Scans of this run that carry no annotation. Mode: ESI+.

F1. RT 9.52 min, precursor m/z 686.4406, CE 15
87.046 = 0.03
89.060 = 0.04
133.085 = 0.03
213.108 = 0.04
277.182 = 0.03
403.224 = 0.02
431.701 = 0.03
487.280 = 0.16
491.026 = 0.03
520.309 = 0.03
546.344 = 0.09
546.358 = 0.08
547.351 = 0.03
547.363 = 0.03
548.360 = 0.02
653.406 = 0.03
655.741 = 0.02
656.743 = 0.02
658.315 = 0.02
659.243 = 0.03
661.423 = 0.03
663.574 = 0.03
671.023 = 0.03
673.216 = 0.04
674.421 = 0.03
675.600 = 0.03
676.850 = 0.03
677.122 = 0.04
681.030 = 0.03
686.443 = 1.00

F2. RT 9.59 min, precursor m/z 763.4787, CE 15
89.059 = 0.15
184.074 = 0.17
199.091 = 0.09
442.276 = 0.09
653.396 = 0.09
687.920 = 0.10
730.052 = 0.12
739.444 = 0.19
742.119 = 0.10
746.168 = 0.12
746.214 = 0.10
747.878 = 0.09
750.476 = 0.10
751.049 = 0.11
753.644 = 0.13
761.161 = 0.11
761.969 = 0.10
763.474 = 1.00
763.487 = 0.45

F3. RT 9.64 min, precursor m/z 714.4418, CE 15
89.060 = 0.23
659.610 = 0.16
683.429 = 0.21
685.141 = 0.12
690.985 = 0.13
693.087 = 0.12
701.244 = 0.12
702.922 = 0.17
703.630 = 0.18
703.831 = 0.25
704.150 = 0.12
704.242 = 0.12
712.103 = 0.11
712.634 = 0.18
712.841 = 0.14
714.440 = 1.00

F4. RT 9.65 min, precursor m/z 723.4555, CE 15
89.060 = 0.14
464.859 = 0.10
569.341 = 0.10
628.259 = 0.10
652.219 = 0.10
702.010 = 0.14
702.812 = 0.10
708.952 = 0.13
709.451 = 0.18
712.259 = 0.11
712.593 = 0.12
712.845 = 0.13
713.055 = 0.16
716.451 = 0.14
723.458 = 1.00

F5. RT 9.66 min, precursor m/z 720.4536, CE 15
89.060 = 0.36
133.087 = 0.40
177.113 = 0.27
373.209 = 0.49
653.890 = 0.20
679.414 = 0.22
692.766 = 0.36
693.088 = 0.22
696.937 = 0.22
702.207 = 0.23
709.443 = 0.23
709.743 = 0.22
710.433 = 0.26
711.933 = 0.24
712.439 = 0.30
718.936 = 0.35
720.455 = 1.00

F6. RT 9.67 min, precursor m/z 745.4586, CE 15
89.060 = 0.15
647.101 = 0.11
685.259 = 0.11
699.775 = 0.12
716.387 = 0.17
717.267 = 0.13
717.605 = 0.16
718.794 = 0.11
733.053 = 0.19
733.444 = 0.11
734.786 = 0.17
736.789 = 0.12
737.096 = 0.12
745.456 = 1.00

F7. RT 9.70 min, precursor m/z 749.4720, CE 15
199.091 = 0.15
448.783 = 0.18
552.848 = 0.16
640.384 = 0.15
695.418 = 0.27
699.147 = 0.15
712.452 = 0.17
716.448 = 0.19
722.011 = 0.16
725.650 = 0.17
726.453 = 0.23
726.799 = 0.21
728.967 = 0.18
729.611 = 0.18
731.460 = 0.19
736.249 = 0.16
737.149 = 0.15
738.375 = 0.15
739.468 = 0.22
741.782 = 0.21
749.472 = 1.00

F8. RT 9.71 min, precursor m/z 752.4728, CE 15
89.060 = 0.38
598.527 = 0.15
651.388 = 0.16
705.446 = 0.14
709.434 = 0.20
709.689 = 0.16
720.513 = 0.14
724.126 = 0.16
724.454 = 0.24
725.439 = 0.16
731.796 = 0.15
735.452 = 0.15
739.471 = 0.15
741.461 = 0.22
742.077 = 0.24
743.958 = 0.22
750.862 = 0.14
752.483 = 1.00

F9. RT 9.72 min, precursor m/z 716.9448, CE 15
89.060 = 0.12
505.311 = 0.06
665.406 = 0.06
668.135 = 0.06
677.755 = 0.07
685.257 = 0.07
685.422 = 0.09
686.428 = 0.07
687.177 = 0.06
691.563 = 0.07
692.922 = 0.06
694.428 = 0.09
695.411 = 0.07
699.798 = 0.06
702.444 = 0.09
703.437 = 0.07
704.699 = 0.07
707.621 = 0.06
715.120 = 0.08
716.945 = 1.00

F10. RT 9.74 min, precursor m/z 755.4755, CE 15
184.076 = 0.68
191.126 = 0.44
405.741 = 0.43
651.405 = 0.42
686.231 = 0.50
717.106 = 0.51
718.626 = 0.52
722.049 = 0.83
725.439 = 0.48
726.782 = 0.61
726.801 = 0.47
734.465 = 0.46
735.468 = 0.46
739.443 = 0.44
741.120 = 0.52
741.449 = 0.59
741.662 = 0.86
741.857 = 0.52
748.736 = 0.52
753.678 = 0.68
755.482 = 1.00

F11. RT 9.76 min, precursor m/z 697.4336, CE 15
89.060 = 0.29
311.293 = 0.37
311.299 = 0.13
468.793 = 0.12
554.096 = 0.16
639.400 = 0.12
665.983 = 0.12
666.613 = 0.13
670.403 = 0.12
672.123 = 0.20
672.412 = 0.14
677.755 = 0.16
682.875 = 0.14
683.427 = 0.27
683.675 = 0.16
685.254 = 0.24
685.592 = 0.14
685.775 = 0.15
686.225 = 0.21
687.423 = 0.13
687.754 = 0.14
687.920 = 0.16
689.723 = 0.13
697.436 = 1.00

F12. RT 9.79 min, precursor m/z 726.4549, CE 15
89.059 = 0.18
374.223 = 0.09
482.293 = 0.09
589.040 = 0.08
602.868 = 0.13
621.382 = 0.13
677.852 = 0.08
682.417 = 0.08
687.748 = 0.10
687.935 = 0.21
689.419 = 0.08
704.292 = 0.12
712.637 = 0.12
714.593 = 0.09
715.053 = 0.08
715.088 = 0.11
715.632 = 0.10
716.943 = 0.21
717.271 = 0.11
718.116 = 0.08
720.101 = 0.09
723.732 = 0.08
724.561 = 0.09
724.634 = 0.08
726.450 = 1.00

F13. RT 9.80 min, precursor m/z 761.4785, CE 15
89.060 = 0.08
184.073 = 1.00
721.599 = 0.09
734.115 = 0.08
734.615 = 0.07
737.127 = 0.08
741.455 = 0.09
759.865 = 0.17
761.475 = 0.59

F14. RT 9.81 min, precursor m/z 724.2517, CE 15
89.060 = 0.12
298.787 = 0.06
359.206 = 0.07
490.291 = 0.08
493.111 = 0.06
543.337 = 0.06
578.745 = 0.06
586.760 = 0.06
653.910 = 0.08
671.340 = 0.06
680.423 = 0.07
687.429 = 0.06
687.915 = 0.06
688.592 = 0.06
694.306 = 0.08
695.445 = 0.07
701.558 = 0.08
702.596 = 0.06
708.933 = 0.07
709.450 = 0.06
712.095 = 0.06
712.431 = 0.06
714.450 = 0.08
715.706 = 0.10
722.479 = 0.08
724.251 = 1.00

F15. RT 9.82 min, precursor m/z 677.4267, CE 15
89.060 = 0.07
278.183 = 0.06
373.216 = 0.06
505.312 = 0.07
539.770 = 0.06
549.333 = 0.05
572.365 = 0.05
583.234 = 0.06
586.564 = 0.10
601.365 = 0.06
618.396 = 0.06
631.555 = 0.07
641.802 = 0.05
647.648 = 0.08
651.917 = 0.06
653.155 = 0.05
657.544 = 0.05
658.792 = 0.06
659.408 = 0.05
659.844 = 0.05
664.171 = 0.09
665.619 = 0.05
666.001 = 0.07
677.424 = 1.00

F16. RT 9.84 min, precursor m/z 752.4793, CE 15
133.086 = 0.22
336.200 = 0.23
672.714 = 0.23
677.548 = 0.23
688.907 = 0.23
708.206 = 0.23
709.298 = 0.29
710.270 = 0.37
710.940 = 0.26
715.041 = 0.23
715.442 = 0.21
721.966 = 0.27
722.337 = 0.22
731.314 = 0.22
731.755 = 0.27
737.447 = 0.29
738.459 = 0.27
738.846 = 0.62
739.060 = 0.24
740.640 = 0.37
741.859 = 0.27
741.952 = 0.24
743.963 = 0.35
745.549 = 0.23
747.088 = 0.23
752.483 = 1.00

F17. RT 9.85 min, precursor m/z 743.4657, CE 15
89.060 = 0.72
133.084 = 0.37
541.833 = 0.36
600.366 = 0.37
695.416 = 0.34
711.944 = 0.34
716.945 = 0.55
728.237 = 0.55
730.956 = 0.55
732.452 = 0.38
733.312 = 0.49
733.947 = 0.40
734.878 = 0.54
738.102 = 0.36
741.802 = 0.33
741.868 = 0.47
743.468 = 1.00

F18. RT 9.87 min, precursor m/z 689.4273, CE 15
133.086 = 0.06
177.112 = 0.06
213.107 = 0.10
409.755 = 0.06
464.431 = 0.09
511.295 = 0.06
543.331 = 0.08
549.594 = 0.06
562.851 = 0.07
566.358 = 0.06
577.352 = 0.06
621.387 = 0.06
627.387 = 0.10
641.114 = 0.07
642.406 = 0.06
650.905 = 0.06
655.139 = 0.07
656.193 = 0.06
660.921 = 0.07
668.902 = 0.07
671.228 = 0.11
673.418 = 0.10
675.925 = 0.08
676.086 = 0.09
677.029 = 0.06
680.866 = 0.06
682.928 = 0.10
687.589 = 0.09
687.761 = 0.14
689.427 = 1.00

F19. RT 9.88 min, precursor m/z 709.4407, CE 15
89.060 = 0.29
435.935 = 0.14
523.325 = 0.16
586.966 = 0.11
661.921 = 0.12
677.038 = 0.14
679.421 = 0.12
681.421 = 0.12
683.913 = 0.15
687.422 = 0.11
689.748 = 0.14
695.576 = 0.16
697.262 = 0.17
697.428 = 0.15
697.440 = 0.13
697.851 = 0.12
698.431 = 0.14
698.921 = 0.12
698.998 = 0.17
707.431 = 0.22
707.934 = 0.42
709.436 = 1.00

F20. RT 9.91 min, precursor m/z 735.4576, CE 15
89.060 = 0.17
549.668 = 0.09
634.385 = 0.12
640.150 = 0.10
648.570 = 0.11
697.426 = 0.10
706.636 = 0.10
707.272 = 0.10
709.432 = 0.14
709.814 = 0.09
711.723 = 0.11
714.127 = 0.10
717.945 = 0.11
723.704 = 0.11
724.435 = 0.13
726.450 = 0.11
726.912 = 0.12
728.449 = 0.10
735.448 = 0.31
735.464 = 1.00

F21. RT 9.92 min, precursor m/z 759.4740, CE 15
89.060 = 0.08
124.998 = 0.05
133.087 = 0.05
184.074 = 1.00
199.095 = 0.06
585.692 = 0.06
674.417 = 0.06
709.256 = 0.07
717.279 = 0.07
727.456 = 0.05
729.281 = 0.06
734.118 = 0.05
734.800 = 0.05
736.462 = 0.05
736.637 = 0.05
745.716 = 0.07
745.963 = 0.05
746.468 = 0.05
747.290 = 0.06
748.055 = 0.07
748.075 = 0.05
748.455 = 0.06
749.282 = 0.06
749.612 = 0.07
749.629 = 0.05
752.469 = 0.05
752.583 = 0.06
756.263 = 0.06
759.464 = 0.38
759.484 = 0.29

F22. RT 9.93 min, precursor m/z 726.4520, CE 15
177.115 = 0.28
418.261 = 0.29
484.961 = 0.39
583.755 = 0.33
586.864 = 0.40
617.546 = 0.33
636.889 = 0.27
670.411 = 0.29
673.422 = 0.34
697.103 = 0.44
697.440 = 0.36
701.573 = 0.30
702.008 = 0.41
705.994 = 0.31
709.580 = 0.28
710.161 = 0.29
711.123 = 0.38
711.436 = 0.29
712.109 = 0.31
712.604 = 0.33
714.109 = 0.28
715.431 = 0.49
724.645 = 0.34
726.448 = 1.00

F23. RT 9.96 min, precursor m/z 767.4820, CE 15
89.060 = 0.12
695.283 = 0.13
715.443 = 0.11
724.837 = 0.11
727.105 = 0.11
730.114 = 0.20
732.268 = 0.14
737.261 = 0.12
738.970 = 0.14
739.127 = 0.14
743.317 = 0.15
743.459 = 0.11
744.473 = 0.13
746.462 = 0.13
751.466 = 0.16
752.451 = 0.11
753.470 = 0.12
755.871 = 0.12
756.278 = 0.11
756.465 = 0.16
758.483 = 0.13
758.969 = 0.12
765.970 = 0.11
767.475 = 1.00
767.492 = 0.72

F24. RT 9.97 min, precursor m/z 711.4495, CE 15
89.059 = 0.28
403.252 = 0.21
439.099 = 0.20
461.267 = 0.22
465.277 = 0.23
495.141 = 0.22
555.731 = 0.37
662.410 = 0.25
664.740 = 0.49
673.076 = 0.27
675.237 = 0.22
677.933 = 0.20
680.421 = 0.39
687.602 = 0.22
688.633 = 0.24
697.431 = 0.34
697.443 = 0.21
700.098 = 0.24
700.650 = 0.21
701.031 = 0.41
702.390 = 0.21
703.433 = 0.39
703.583 = 0.21
703.850 = 0.30
704.714 = 0.20
705.397 = 0.20
707.439 = 0.29
709.946 = 0.71
711.449 = 1.00

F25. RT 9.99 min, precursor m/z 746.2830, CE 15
89.060 = 0.15
560.367 = 0.15
606.381 = 0.19
653.270 = 0.13
676.998 = 0.13
678.118 = 0.14
682.754 = 0.13
701.450 = 0.13
712.628 = 0.16
716.916 = 0.14
721.945 = 0.13
723.497 = 0.14
724.931 = 0.19
728.558 = 0.16
729.466 = 0.14
730.117 = 0.12
735.657 = 0.25
736.624 = 0.40
736.949 = 0.17
744.473 = 0.34
744.672 = 0.42
746.292 = 1.00

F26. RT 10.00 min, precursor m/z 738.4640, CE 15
89.060 = 0.07
350.705 = 0.05
587.352 = 0.05
606.973 = 0.05
628.640 = 0.05
707.059 = 0.05
709.436 = 0.11
712.115 = 0.05
722.118 = 0.08
724.201 = 0.05
724.774 = 0.06
725.448 = 0.05
726.841 = 0.09
726.856 = 0.05
727.211 = 0.08
728.454 = 0.05
728.954 = 0.05
729.122 = 0.11
729.281 = 0.10
729.606 = 0.06
730.954 = 0.06
736.726 = 0.08
738.461 = 1.00

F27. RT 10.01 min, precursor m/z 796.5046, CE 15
453.447 = 0.09
712.102 = 0.09
720.871 = 0.08
730.241 = 0.10
742.296 = 0.07
747.274 = 0.08
760.457 = 0.08
760.487 = 0.09
763.305 = 0.09
767.988 = 0.08
768.141 = 0.11
770.630 = 0.14
776.141 = 0.13
779.866 = 0.14
781.235 = 0.08
782.653 = 0.11
782.887 = 0.11
785.813 = 0.09
787.980 = 0.08
790.614 = 0.08
793.343 = 0.12
796.497 = 1.00
796.514 = 0.47

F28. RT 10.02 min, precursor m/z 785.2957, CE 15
86.097 = 0.11
125.000 = 0.07
184.073 = 1.00
185.079 = 0.06
524.960 = 0.06
530.825 = 0.05
658.076 = 0.05
690.437 = 0.05
738.456 = 0.04
750.867 = 0.04
753.959 = 0.06
759.473 = 0.05
765.465 = 0.05
766.971 = 0.06
768.281 = 0.04
773.686 = 0.06
776.749 = 0.05
783.374 = 0.07
783.486 = 0.08
783.501 = 0.05
783.559 = 0.07
785.287 = 0.48

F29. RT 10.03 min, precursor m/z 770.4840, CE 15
425.006 = 0.22
474.301 = 0.23
487.486 = 0.41
500.797 = 0.21
689.923 = 0.36
697.267 = 0.21
715.249 = 0.27
721.775 = 0.24
736.037 = 0.33
739.043 = 0.23
741.597 = 0.27
742.452 = 0.24
743.175 = 0.29
743.789 = 0.22
749.897 = 0.31
751.565 = 0.24
754.263 = 0.29
756.060 = 0.34
756.474 = 0.47
756.882 = 0.25
760.638 = 0.20
768.465 = 0.26
770.488 = 1.00

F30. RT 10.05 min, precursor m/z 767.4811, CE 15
559.996 = 0.11
690.095 = 0.10
695.437 = 0.08
698.119 = 0.08
700.121 = 0.08
703.636 = 0.09
706.684 = 0.11
727.212 = 0.13
728.685 = 0.09
734.661 = 0.11
734.864 = 0.17
736.444 = 0.13
738.452 = 0.11
738.793 = 0.10
741.455 = 0.13
746.478 = 0.09
746.641 = 0.13
747.310 = 0.10
749.223 = 0.09
749.985 = 0.09
753.652 = 0.09
753.788 = 0.12
754.842 = 0.14
755.645 = 0.09
755.788 = 0.13
758.449 = 0.16
762.065 = 0.09
764.740 = 0.12
765.894 = 0.09
767.478 = 1.00

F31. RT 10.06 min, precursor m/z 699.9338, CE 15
359.204 = 0.11
374.226 = 0.20
437.275 = 0.10
508.654 = 0.12
556.682 = 0.13
560.513 = 0.20
615.944 = 0.20
635.646 = 0.13
639.144 = 0.11
643.954 = 0.11
651.403 = 0.11
654.621 = 0.10
655.142 = 0.11
657.813 = 0.11
661.076 = 0.12
668.749 = 0.11
671.012 = 0.13
673.245 = 0.11
675.416 = 0.21
678.694 = 0.13
680.416 = 0.11
686.026 = 0.11
686.938 = 0.10
687.749 = 0.16
687.937 = 0.18
689.925 = 0.32
690.560 = 0.14
690.609 = 0.15
692.865 = 0.11
694.682 = 0.20
697.294 = 0.19
699.928 = 1.00

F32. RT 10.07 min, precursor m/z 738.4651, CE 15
457.187 = 0.04
537.577 = 0.03
603.123 = 0.03
625.174 = 0.02
636.903 = 0.03
655.722 = 0.02
690.589 = 0.03
707.269 = 0.02
709.445 = 0.02
709.777 = 0.02
712.939 = 0.02
714.434 = 0.02
717.735 = 0.02
724.245 = 0.03
726.848 = 0.03
727.307 = 0.03
729.799 = 0.02
729.851 = 0.02
736.776 = 0.03
736.874 = 0.03
736.938 = 0.04
736.956 = 0.04
738.464 = 1.00

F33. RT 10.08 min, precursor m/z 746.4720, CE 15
89.061 = 0.63
439.015 = 0.46
548.340 = 0.45
561.243 = 1.00
563.352 = 0.63
565.768 = 0.45
596.357 = 0.43
684.959 = 0.47
693.268 = 0.46
695.727 = 0.45
707.217 = 0.51
709.437 = 0.65
709.994 = 0.83
714.612 = 0.53
714.944 = 0.98
720.870 = 0.79
722.409 = 0.46
726.686 = 0.49
728.567 = 0.54
736.897 = 0.46

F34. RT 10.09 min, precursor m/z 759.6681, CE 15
89.060 = 0.19
184.073 = 1.00
233.810 = 0.12
549.327 = 0.09
589.094 = 0.10
593.036 = 0.13
718.350 = 0.09
726.921 = 0.12
729.865 = 0.09
731.614 = 0.09
733.158 = 0.10
747.462 = 0.11
747.858 = 0.10
751.958 = 0.14
752.285 = 0.09
752.501 = 0.10
754.997 = 0.10
758.126 = 0.11
759.668 = 0.59

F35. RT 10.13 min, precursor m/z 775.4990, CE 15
89.060 = 0.36
417.243 = 0.20
542.677 = 0.26
585.602 = 0.19
613.394 = 0.24
639.778 = 0.20
663.243 = 0.31
669.160 = 0.21
701.702 = 0.19
738.460 = 0.30
739.069 = 0.25
750.823 = 0.24
751.300 = 0.25
754.023 = 0.22
756.282 = 0.25
758.473 = 0.26
761.882 = 0.20
766.124 = 0.20
766.728 = 0.25
769.914 = 0.29
775.497 = 1.00

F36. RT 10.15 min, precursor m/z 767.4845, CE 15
694.674 = 0.07
695.268 = 0.08
700.234 = 0.08
703.183 = 0.11
736.777 = 0.07
738.969 = 0.10
741.274 = 0.09
741.295 = 0.10
743.461 = 0.08
745.959 = 0.09
749.232 = 0.08
749.470 = 0.09
750.460 = 0.09
751.473 = 0.08
753.260 = 0.07
753.482 = 0.08
757.490 = 0.08
757.752 = 0.09
757.971 = 0.08
764.978 = 0.08
765.659 = 0.09
765.802 = 0.07
765.851 = 0.10
765.969 = 0.07
767.485 = 1.00

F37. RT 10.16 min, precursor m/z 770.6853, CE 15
89.059 = 0.18
206.114 = 0.09
333.199 = 0.08
548.335 = 0.10
599.558 = 0.07
654.377 = 0.08
682.424 = 0.08
686.085 = 0.10
699.578 = 0.11
701.033 = 0.13
716.441 = 0.08
721.215 = 0.07
724.453 = 0.11
733.831 = 0.07
734.119 = 0.07
746.435 = 0.08
752.984 = 0.16
754.463 = 0.08
756.488 = 0.10
758.306 = 0.13
760.579 = 0.08
760.971 = 0.09
761.977 = 0.10
764.478 = 0.09
769.145 = 0.16
770.688 = 1.00

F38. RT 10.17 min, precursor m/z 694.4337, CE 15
89.061 = 0.60
421.262 = 0.46
447.473 = 0.63
472.956 = 0.80
502.110 = 0.43
502.861 = 0.64
526.829 = 0.47
541.046 = 0.51
559.987 = 0.64
567.351 = 0.44
647.112 = 0.53
647.988 = 0.57
662.613 = 0.42
665.400 = 0.45
678.430 = 0.51
679.445 = 0.45
683.028 = 1.00
683.230 = 0.47
683.263 = 0.82
683.422 = 0.86
684.718 = 0.64
684.917 = 0.58
685.087 = 0.86
685.270 = 0.53
685.419 = 0.51
685.669 = 0.69
686.667 = 0.62
687.111 = 0.44

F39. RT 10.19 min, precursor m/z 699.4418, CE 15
89.060 = 0.54
431.261 = 0.31
502.476 = 0.27
548.936 = 0.21
579.346 = 0.22
588.365 = 0.27
631.400 = 0.21
639.386 = 0.21
644.253 = 0.23
650.418 = 0.78
663.422 = 0.25
665.415 = 0.22
667.910 = 0.36
670.592 = 0.26
670.923 = 0.23
671.211 = 0.25
671.608 = 0.20
674.093 = 0.30
674.409 = 0.22
678.262 = 0.21
684.009 = 0.22
686.227 = 0.36
687.925 = 0.24
688.443 = 0.21
690.708 = 0.21
691.153 = 0.23
691.443 = 0.28
692.023 = 0.21
699.434 = 1.00

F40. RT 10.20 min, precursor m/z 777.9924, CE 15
470.842 = 0.23
595.873 = 0.20
681.226 = 0.49
709.456 = 0.22
713.667 = 0.19
726.571 = 0.25
732.587 = 0.19
738.617 = 0.31
741.271 = 0.38
747.454 = 0.35
750.258 = 0.26
751.294 = 0.29
753.503 = 0.25
760.477 = 0.25
762.476 = 0.22
763.723 = 0.25
763.889 = 0.26
765.258 = 0.26
765.682 = 0.21
766.767 = 0.23
767.687 = 0.47
767.980 = 0.22
768.794 = 0.24
772.493 = 0.31
777.990 = 1.00

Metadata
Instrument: Waters SYNAPT G2-S
